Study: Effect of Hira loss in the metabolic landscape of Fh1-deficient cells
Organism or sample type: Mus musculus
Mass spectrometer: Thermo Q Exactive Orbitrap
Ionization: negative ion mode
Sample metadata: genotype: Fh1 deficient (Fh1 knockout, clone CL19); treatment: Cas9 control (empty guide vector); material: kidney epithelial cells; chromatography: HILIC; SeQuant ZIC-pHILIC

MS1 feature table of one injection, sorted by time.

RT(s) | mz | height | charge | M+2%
583 | 145.106 | 3.3e5 | - | -
583 | 145.051 | 3.3e5 | - | -
583 | 567.239 | 3.1e5 | 1 | -
583 | 115.921 | 1.5e5 | - | -
583 | 84.045 | 1.4e5 | - | -
583 | 327.014 | 1.2e5 | - | -
583 | 127.047 | 1.1e5 | - | -
585 | 109.041 | 7.0e5 | - | -
585 | 107.025 | 6.8e5 | - | -
585 | 243.039 | 4.7e5 | - | -
585 | 125.901 | 3.1e5 | - | -
586 | 101.072 | 3.7e5 | - | -
586 | 329.088 | 2.6e5 | - | -
586 | 71.014 | 1.7e5 | - | -
587 | 314.118 | 5.2e5 | 1 | -
587 | 308.058 | 3.3e5 | - | -
587 | 265.021 | 2.9e5 | - | -
587 | 97.041 | 2.5e5 | - | -
587 | 82.030 | 2.1e5 | - | -
587 | 130.040 | 6.9e4 | - | -
588 | 123.902 | 7.4e5 | - | -
588 | 145.081 | 2.0e5 | - | -
588 | 239.060 | 1.9e5 | - | -
588 | 145.040 | 1.5e5 | - | -
589 | 73.029 | 4.8e5 | - | -
589 | 481.165 | 3.8e5 | - | -
589 | 188.068 | 3.1e5 | - | -
589 | 607.229 | 9.0e4 | - | -
590 | 145.107 | 3.1e5 | - | -
590 | 96.009 | 1.8e5 | - | -
590 | 219.171 | 1.7e5 | - | -
590 | 127.898 | 1.4e5 | - | -
590 | 476.110 | 1.2e5 | - | -
590 | 214.049 | 7.2e4 | - | -
591 | 114.020 | 2.7e5 | - | -
591 | 111.020 | 1.8e5 | - | -
591 | 277.116 | 1.4e5 | - | -
591 | 99.056 | 1.3e5 | - | -
591 | 256.087 | 8.4e4 | - | -
591 | 194.046 | 7.7e4 | - | -
